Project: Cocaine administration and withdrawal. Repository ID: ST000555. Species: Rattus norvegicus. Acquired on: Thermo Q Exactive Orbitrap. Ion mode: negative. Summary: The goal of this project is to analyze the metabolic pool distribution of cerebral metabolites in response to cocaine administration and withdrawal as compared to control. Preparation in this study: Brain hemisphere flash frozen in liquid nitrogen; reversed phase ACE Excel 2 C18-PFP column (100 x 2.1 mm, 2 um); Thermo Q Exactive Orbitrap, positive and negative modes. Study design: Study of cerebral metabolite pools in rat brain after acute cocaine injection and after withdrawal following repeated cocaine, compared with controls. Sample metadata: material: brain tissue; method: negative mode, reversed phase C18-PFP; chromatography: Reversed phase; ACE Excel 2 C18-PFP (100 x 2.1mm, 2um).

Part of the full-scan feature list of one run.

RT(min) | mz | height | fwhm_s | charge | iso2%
6.13 | 798.9 | 5.9e3 | 9 | - | -
6.13 | 734.5 | 5.0e3 | 7 | - | -
6.13 | 810.0 | 2.8e4 | 10 | - | -
6.13 | 916.0 | 2.5e4 | 8 | - | -
6.13 | 914.0 | 1.5e4 | 4 | - | -
6.13 | 927.2 | 1.3e4 | 13 | - | -
6.13 | 871.3 | 1.2e4 | 6 | - | -
6.13 | 990.3 | 8.1e3 | 8 | - | -
6.13 | 702.7 | 8.0e3 | 10 | 1 | -
6.13 | 951.6 | 7.6e3 | 5 | - | -
6.13 | 982.9 | 6.2e3 | 3 | - | -
6.13 | 705.6 | 5.8e3 | 7 | - | -
6.13 | 412.4 | 5.1e3 | 3 | - | -
6.14 | 773.7 | 1.2e4 | 2 | - | -
6.14 | 748.6 | 1.1e4 | 5 | - | -
6.14 | 969.1 | 9.1e3 | 9 | - | -
6.14 | 962.8 | 8.4e3 | 3 | - | -
6.14 | 820.4 | 7.1e3 | 2 | - | -
6.14 | 308.5 | 6.3e3 | 5 | - | -
6.14 | 277.3 | 6.3e3 | 2 | - | -
6.15 | 936.2 | 2.5e4 | 7 | 1 | -
6.15 | 858.6 | 2.1e4 | 30 | - | -
6.15 | 666.8 | 1.3e4 | 8 | - | -
6.15 | 405.5 | 1.3e4 | 5 | 1 | -
6.15 | 969.6 | 1.2e4 | 8 | - | -
6.15 | 947.1 | 1.1e4 | 10 | - | -
6.15 | 919.4 | 1.1e4 | 3 | - | -
6.15 | 762.7 | 1.0e4 | 2 | - | -
6.15 | 732.6 | 8.2e3 | 2 | - | -
6.15 | 523.5 | 7.7e3 | 2 | - | -
6.15 | 701.6 | 6.2e3 | 6 | - | -
6.15 | 684.8 | 5.0e3 | 6 | - | -
6.15 | 392.9 | 2.0e4 | 7 | - | -
6.15 | 422.8 | 1.6e4 | 2 | - | -
6.15 | 379.1 | 1.2e4 | 2 | - | -
6.15 | 941.7 | 1.1e4 | 5 | - | -
6.15 | 905.3 | 9.5e3 | 5 | - | -
6.15 | 591.8 | 8.4e3 | 9 | - | -
6.15 | 639.4 | 8.2e3 | 9 | - | -
6.15 | 562.7 | 6.3e3 | 7 | - | -
6.15 | 535.6 | 6.0e3 | 3 | - | -
6.15 | 613.8 | 6.0e3 | 3 | 1 | -
6.16 | 687.7 | 2.0e4 | 13 | - | -
6.16 | 796.8 | 9.6e3 | 6 | - | -
6.16 | 988.2 | 9.6e3 | 4 | - | -
6.16 | 353.4 | 6.5e3 | 8 | - | -
6.16 | 394.4 | 6.2e3 | 4 | - | -
6.16 | 584.5 | 5.8e3 | 4 | - | -
6.16 | 356.5 | 4.9e3 | 4 | - | -
6.17 | 978.4 | 2.9e4 | 4 | - | -
6.17 | 952.7 | 1.6e4 | 8 | - | -
6.17 | 690.8 | 1.3e4 | 16 | - | -
6.17 | 971.9 | 1.2e4 | 9 | - | -
6.17 | 698.6 | 1.2e4 | 7 | - | -
6.17 | 893.4 | 1.0e4 | 5 | - | -
6.17 | 773.3 | 8.2e3 | 3 | - | -
6.17 | 805.9 | 6.8e3 | 4 | - | -
6.17 | 710.4 | 5.6e3 | 4 | - | -
6.17 | 616.9 | 5.4e3 | 4 | - | -
6.17 | 752.7 | 5.0e3 | 4 | - | -
6.18 | 836.0 | 2.0e4 | 3 | - | -
6.18 | 937.4 | 1.4e4 | 4 | - | -
6.18 | 942.2 | 1.0e4 | 7 | - | -
6.18 | 661.6 | 9.7e3 | 4 | - | -
6.18 | 986.3 | 9.0e3 | 7 | - | -
6.18 | 923.7 | 8.3e3 | 6 | - | -
6.18 | 853.0 | 8.3e3 | 6 | - | -
6.18 | 947.7 | 7.3e3 | 9 | - | -
6.18 | 433.3 | 6.4e3 | 3 | - | -
6.18 | 758.5 | 6.2e3 | 2 | - | -
6.18 | 680.5 | 5.5e3 | 3 | - | -
6.19 | 910.2 | 2.6e4 | 9 | - | -
6.19 | 836.8 | 2.5e4 | 2 | - | -
6.19 | 973.7 | 1.6e4 | 16 | - | -
6.19 | 855.6 | 1.3e4 | 7 | - | -
6.19 | 699.6 | 9.1e3 | 4 | - | -
6.19 | 880.2 | 8.6e3 | 4 | - | -
6.19 | 905.8 | 8.3e3 | 3 | - | -
6.19 | 800.5 | 7.6e3 | 2 | - | -
6.19 | 667.7 | 7.2e3 | 6 | - | -
6.19 | 686.0 | 7.1e3 | 2 | - | -
6.19 | 683.5 | 5.9e3 | 2 | - | -
6.19 | 479.6 | 5.6e3 | 5 | - | -
6.19 | 706.4 | 5.6e3 | 3 | - | -
6.19 | 921.2 | 5.2e3 | 4 | - | -
6.19 | 958.5 | 3.3e4 | 7 | - | -
6.19 | 869.1 | 1.8e4 | 15 | - | -
6.19 | 441.4 | 1.7e4 | 3 | 1 | -
6.19 | 425.3 | 1.6e4 | 3 | - | -
6.19 | 953.2 | 1.4e4 | 7 | - | -
6.19 | 986.7 | 9.8e3 | 5 | 1 | -
6.19 | 853.6 | 9.2e3 | 2 | - | -
6.19 | 922.1 | 7.8e3 | 3 | - | -
6.19 | 732.0 | 6.6e3 | 3 | - | -
6.19 | 744.2 | 6.2e3 | 6 | - | -
6.20 | 964.8 | 1.4e4 | 5 | - | -
6.20 | 821.6 | 1.4e4 | 11 | - | -
6.20 | 984.1 | 1.2e4 | 2 | - | -
6.20 | 963.0 | 1.0e4 | 4 | - | -
6.20 | 693.4 | 9.8e3 | 5 | - | -
